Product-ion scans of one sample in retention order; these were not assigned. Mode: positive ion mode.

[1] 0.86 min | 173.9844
84.9568 = 4
90.9469 = 3
93.0663 = 6
100.9882 = 4
110.9807 = 6
111.9824 = 17
112.0303 = 10
119.9511 = 4
126.9704 = 5
132.9585 = 15
142.9562 = 4
148.0114 = 5
149.9979 = 5
150.9698 = 13
155.9284 = 9
155.9720 = 13
157.0158 = 6
158.0753 = 5
165.0060 = 10
167.9753 = 3
173.9832 = 100

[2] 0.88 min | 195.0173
105.0299 = 10
119.0815 = 10
132.9608 = 16
133.0871 = 14
135.0411 = 8
142.9332 = 10
144.9705 = 9
150.9736 = 8
153.9771 = 9
155.0290 = 14
155.9738 = 23
167.0445 = 6
168.9793 = 4
169.0836 = 9
170.9901 = 6
172.9885 = 6
173.9838 = 100
177.0112 = 27
191.0020 = 5
192.0008 = 10
192.1309 = 20
193.1389 = 9
195.0211 = 16

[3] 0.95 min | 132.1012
84.9551 = 7
86.0943 = 26
112.0287 = 9
120.0210 = 6
132.0997 = 100

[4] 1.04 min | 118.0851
90.9401 = 5
98.9731 = 31
100.0778 = 12
118.0845 = 100

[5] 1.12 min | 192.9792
84.9561 = 8
128.9636 = 7
132.0036 = 6
132.9639 = 8
135.0451 = 8
136.0473 = 5
145.9528 = 12
147.9861 = 8
148.9878 = 16
149.0160 = 10
149.1071 = 8
150.9666 = 13
150.9835 = 13
163.9863 = 11
164.9833 = 16
171.9913 = 6
174.9654 = 8
177.1758 = 14
183.0114 = 10
192.9792 = 100

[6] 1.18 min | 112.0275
75.0407 = 5
79.0455 = 8
80.0051 = 7
82.9776 = 6
88.0029 = 8
90.0130 = 8
93.0196 = 25
93.0512 = 8
98.0177 = 8
98.9748 = 21
99.0059 = 11
100.0109 = 5
100.9874 = 7
103.0230 = 7
109.0276 = 7
112.0278 = 100

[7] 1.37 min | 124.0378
91.9515 = 5
124.0383 = 100

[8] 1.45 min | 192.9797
102.9410 = 13
117.9683 = 10
134.9915 = 9
135.0442 = 50
144.9583 = 18
147.0299 = 15
148.9845 = 13
149.0176 = 20
152.0530 = 13
153.9655 = 14
153.9844 = 16
163.9918 = 11
164.9813 = 88
165.0261 = 12
166.0983 = 11
171.9864 = 8
192.9822 = 100

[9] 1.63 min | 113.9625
88.0698 = 9
95.0164 = 14
100.9417 = 9
101.9317 = 5
109.9565 = 8
113.9642 = 100

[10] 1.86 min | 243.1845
74.9497 = 9
102.0882 = 8
113.9635 = 6
123.1182 = 11
128.1040 = 7
130.0613 = 6
133.9778 = 8
141.9484 = 6
142.9778 = 8
145.0491 = 10
146.0566 = 11
149.0097 = 6
158.9707 = 7
162.0793 = 5
165.0955 = 7
171.9923 = 7
173.1325 = 17
176.9871 = 6
177.9557 = 8
182.9540 = 5
193.1411 = 27
198.9955 = 11
201.1835 = 6
202.1094 = 24
202.9399 = 13
203.2306 = 4
207.1345 = 4
221.1446 = 8
232.1062 = 5
240.9997 = 8
243.1859 = 100

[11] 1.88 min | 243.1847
102.0916 = 29
107.0855 = 7
115.9753 = 5
123.1112 = 9
123.1235 = 7
132.9631 = 7
146.9716 = 5
149.0094 = 4
150.0550 = 3
161.1289 = 6
164.9895 = 6
169.7903 = 8
172.9978 = 7
189.9596 = 5
193.1412 = 24
194.1526 = 8
195.9657 = 3
197.0077 = 4
202.1088 = 13
203.9856 = 7
207.0230 = 3
215.1556 = 16
218.9810 = 5
243.1844 = 100

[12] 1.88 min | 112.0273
88.0230 = 11
93.0176 = 21
98.0211 = 12
98.9800 = 11
99.0185 = 29
100.0111 = 9
110.0128 = 9
112.0270 = 100

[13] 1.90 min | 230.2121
81.0681 = 7
100.9920 = 7
130.1231 = 22
149.0068 = 8
160.0105 = 7
170.0021 = 7
174.9468 = 5
182.9489 = 7
198.1359 = 9
210.9993 = 3
220.9041 = 4
230.2100 = 100

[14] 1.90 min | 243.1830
102.0888 = 39
110.9695 = 37
143.9613 = 46
155.9778 = 39
162.0767 = 59
173.9846 = 37
175.9729 = 26
184.1644 = 57
193.1352 = 100
206.9966 = 39
214.0279 = 67
224.0106 = 20
230.1540 = 65

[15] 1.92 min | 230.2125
90.0865 = 14
98.9722 = 7
119.0873 = 13
130.1235 = 27
136.0605 = 8
149.0083 = 5
152.0124 = 16
158.9385 = 11
184.1180 = 4
203.9998 = 7
218.8922 = 12
230.2097 = 100

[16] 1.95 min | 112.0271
79.0199 = 10
80.0054 = 11
81.0092 = 9
84.0113 = 10
88.9990 = 8
90.9454 = 14
93.0190 = 20
99.0218 = 18
106.0141 = 10
112.0267 = 100

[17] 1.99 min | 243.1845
93.0673 = 5
102.0899 = 14
123.0985 = 3
123.1169 = 5
126.0928 = 5
129.9767 = 2
136.9508 = 5
149.9636 = 5
158.0075 = 3
159.9662 = 4
173.9828 = 3
177.9417 = 2
178.9700 = 3
181.0459 = 2
195.9611 = 3
197.0025 = 2
202.1057 = 3
207.1354 = 3
212.1355 = 4
219.0153 = 3
224.0324 = 2
243.1827 = 100

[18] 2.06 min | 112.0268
84.0132 = 13
90.0147 = 27
93.0183 = 75
98.0063 = 20
99.0225 = 10
110.0105 = 15
112.0280 = 100

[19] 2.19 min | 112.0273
75.0094 = 10
90.0109 = 10
90.9500 = 4
93.0184 = 19
97.0275 = 5
102.0244 = 9
103.0242 = 10
106.0287 = 11
112.0262 = 100

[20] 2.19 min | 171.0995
109.9264 = 8
117.0668 = 13
127.1118 = 9
129.0637 = 7
129.9991 = 13
143.9926 = 14
146.9717 = 16
147.9864 = 10
148.9964 = 10
150.0149 = 37
167.0137 = 14
171.0992 = 100

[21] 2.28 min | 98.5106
87.0033 = 100
90.9399 = 30
95.9984 = 37

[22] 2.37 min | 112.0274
75.0095 = 18
79.0173 = 11
90.0153 = 6
93.0195 = 29
99.0207 = 25
106.0134 = 8
109.0131 = 12
109.0353 = 9
112.0271 = 100

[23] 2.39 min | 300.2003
85.0626 = 3
99.0424 = 5
111.8737 = 5
123.1152 = 20
124.1175 = 3
133.0874 = 3
143.0941 = 24
145.0455 = 3
151.1080 = 3
159.0644 = 10
162.0731 = 4
175.0396 = 5
191.0301 = 4
191.9314 = 3
193.1378 = 27
202.1081 = 11
203.0719 = 3
204.1179 = 3
206.9910 = 4
216.1236 = 15
227.1423 = 4
230.1397 = 6
232.9021 = 4
239.0309 = 6
240.2425 = 3
244.1590 = 3
245.1564 = 4
250.1229 = 3
250.1568 = 23
251.1533 = 5
255.0752 = 4
256.1010 = 3
271.9688 = 4
280.0582 = 3
283.9629 = 3
300.1994 = 100

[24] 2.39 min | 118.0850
98.0202 = 13
98.5084 = 9
118.0855 = 100

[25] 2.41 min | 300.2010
85.0636 = 3
85.0821 = 3
90.0512 = 3
112.0251 = 4
122.9928 = 3
123.1221 = 9
129.0147 = 5
140.1444 = 3
143.0932 = 15
158.0205 = 3
159.0671 = 4
165.1033 = 4
169.0945 = 3
184.1329 = 4
193.1395 = 25
199.9989 = 3
202.1059 = 6
204.9990 = 3
216.1225 = 9
221.0565 = 3
227.1407 = 7
228.1070 = 4
230.1455 = 3
231.1438 = 3
245.1481 = 10
250.1541 = 17
252.1534 = 3
256.9384 = 3
260.9560 = 4
271.0428 = 3
274.1283 = 4
275.2544 = 4
279.0779 = 6
285.2778 = 5
298.1922 = 3
300.2015 = 100

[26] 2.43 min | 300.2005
94.0212 = 9
95.0864 = 6
115.0401 = 9
117.9568 = 8
133.0848 = 7
139.0032 = 8
143.0013 = 8
143.0946 = 31
144.0647 = 11
145.0433 = 5
158.0762 = 10
159.0626 = 4
170.9946 = 7
173.0896 = 7
193.1384 = 37
202.1094 = 8
205.0332 = 15
216.1210 = 10
219.2051 = 6
221.0304 = 6
228.9468 = 10
240.1201 = 5
241.2481 = 8
250.1544 = 10
257.0387 = 4
257.2534 = 11
259.9953 = 15
261.0305 = 5
275.0461 = 14
275.2556 = 5
277.9554 = 6
279.0843 = 8
280.2975 = 6
294.9956 = 6
298.0838 = 8
300.2000 = 100

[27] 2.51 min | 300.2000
81.0674 = 4
82.0690 = 3
102.0891 = 14
123.1171 = 11
145.0476 = 10
153.0013 = 3
159.0673 = 7
162.0657 = 2
163.0155 = 3
178.8397 = 2
179.1157 = 4
186.0275 = 4
193.1383 = 35
201.0453 = 2
202.1077 = 11
203.9641 = 3
205.9430 = 2
211.0751 = 3
216.1221 = 10
217.1348 = 2
221.1428 = 4
221.2294 = 3
223.2074 = 2
226.8761 = 2
228.1208 = 2
234.1801 = 3
241.0349 = 6
250.1558 = 3
254.9944 = 4
255.1468 = 3
257.2446 = 4
259.2498 = 2
265.1781 = 3
274.8906 = 2
284.1618 = 2
300.2002 = 100

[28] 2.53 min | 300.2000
81.0672 = 8
83.0879 = 3
95.0851 = 3
101.0574 = 3
102.0899 = 15
103.0720 = 2
112.0275 = 4
115.0346 = 3
121.0996 = 3
123.1140 = 11
126.0574 = 2
145.0534 = 5
165.1226 = 2
169.8728 = 2
185.0989 = 3
192.1244 = 2
193.1053 = 3
193.1396 = 44
202.1035 = 13
202.9997 = 3
206.1486 = 10
211.1556 = 3
216.1261 = 16
239.2315 = 2
241.8214 = 2
242.1425 = 3
245.2302 = 2
254.0659 = 2
258.2471 = 4
265.0584 = 3
265.9674 = 2
280.9236 = 2
284.1839 = 4
285.2731 = 2
297.9306 = 2
300.1998 = 100

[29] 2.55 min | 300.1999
81.0555 = 4
85.0848 = 7
95.0789 = 8
102.0831 = 13
103.0904 = 6
115.0404 = 10
123.1156 = 30
128.1033 = 5
145.0461 = 6
149.0113 = 7
159.0661 = 16
169.0422 = 7
170.9755 = 3
175.0598 = 7
185.1772 = 7
193.1348 = 42
202.1044 = 11
216.1263 = 5
228.1250 = 6
235.1564 = 8
251.2177 = 5
254.0162 = 4
257.2490 = 5
266.9964 = 7
275.2570 = 7
281.2340 = 4
300.1981 = 100

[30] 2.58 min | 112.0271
75.0321 = 4
79.0150 = 8
84.0115 = 17
88.0216 = 19
88.9473 = 5
93.0196 = 35
99.0188 = 14
100.9442 = 7
107.0188 = 3
109.0291 = 6
112.0266 = 100

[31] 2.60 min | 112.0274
75.0082 = 13
83.0592 = 8
88.0017 = 5
90.9494 = 8
93.0201 = 12
97.0265 = 10
98.0053 = 7
99.0170 = 17
100.9881 = 3
107.0117 = 7
112.0279 = 100

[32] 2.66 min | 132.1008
86.0941 = 73
90.9441 = 3
93.0172 = 7
107.9795 = 4
110.0416 = 5
112.0273 = 5
113.9632 = 14
132.0994 = 100

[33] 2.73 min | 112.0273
84.0139 = 8
87.0002 = 8
88.0247 = 11
89.0009 = 8
93.0202 = 65
97.0055 = 13
99.0195 = 32
100.0101 = 9
101.9387 = 6
105.9988 = 7
106.0218 = 8
112.0273 = 100

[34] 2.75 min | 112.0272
75.0065 = 7
82.9797 = 5
84.0162 = 19
90.0134 = 14
93.0189 = 27
98.0066 = 6
98.9743 = 6
106.0126 = 9
109.0342 = 15
112.0273 = 100

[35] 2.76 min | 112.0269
75.0089 = 8
79.9934 = 7
84.9569 = 4
84.9924 = 6
87.0169 = 6
87.0886 = 4
93.0209 = 35
97.0090 = 6
99.0169 = 24
101.0090 = 9
106.0126 = 7
109.0146 = 13
112.0266 = 100

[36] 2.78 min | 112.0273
93.0190 = 32
97.0082 = 6
98.0049 = 6
99.0187 = 17
112.0268 = 100

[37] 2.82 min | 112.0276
84.0148 = 14
88.0200 = 6
88.9507 = 4
93.0192 = 19
98.0270 = 5
99.0176 = 7
106.0298 = 5
107.0225 = 15
109.0250 = 5
112.0282 = 100

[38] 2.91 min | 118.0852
108.0278 = 14
118.0853 = 100

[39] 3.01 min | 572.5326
112.9900 = 5
149.0061 = 10
166.9864 = 7
167.0241 = 5
257.9829 = 5
282.9634 = 5
313.3107 = 5
335.1913 = 7
335.8726 = 5
343.3784 = 11
357.9474 = 8
400.1438 = 7
404.4869 = 5
409.4824 = 9
419.0085 = 5
435.4743 = 5
446.0554 = 5
448.0942 = 5
451.4923 = 8
458.9046 = 6
469.0731 = 7
497.9367 = 7
499.2106 = 8
505.4772 = 5
513.0093 = 5
523.2852 = 5
526.0994 = 5
526.4022 = 10
526.5093 = 100
527.0079 = 20
531.5098 = 6
542.2665 = 5
546.9156 = 5
547.5297 = 6
566.9634 = 8
568.2302 = 5

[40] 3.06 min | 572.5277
116.0350 = 10
130.1040 = 9
131.0017 = 16
161.9600 = 9
204.9738 = 14
241.0480 = 13
243.1253 = 8
249.9591 = 13
263.0449 = 11
263.8757 = 8
279.1005 = 8
288.0757 = 8
291.1410 = 9
317.0071 = 10
319.9413 = 14
329.2000 = 10
338.3466 = 11
339.2264 = 8
341.8999 = 9
348.0078 = 12
355.2325 = 9
365.1011 = 8
403.2661 = 11
430.0245 = 11
441.1644 = 11
451.4594 = 11
467.9471 = 10
478.5438 = 13
485.8970 = 9
515.3026 = 9
524.2468 = 14
526.4507 = 8
526.5065 = 100
527.0154 = 9
527.5276 = 8
535.4961 = 14

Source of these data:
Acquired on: maXis
Method: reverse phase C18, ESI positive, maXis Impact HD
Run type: blank
Title: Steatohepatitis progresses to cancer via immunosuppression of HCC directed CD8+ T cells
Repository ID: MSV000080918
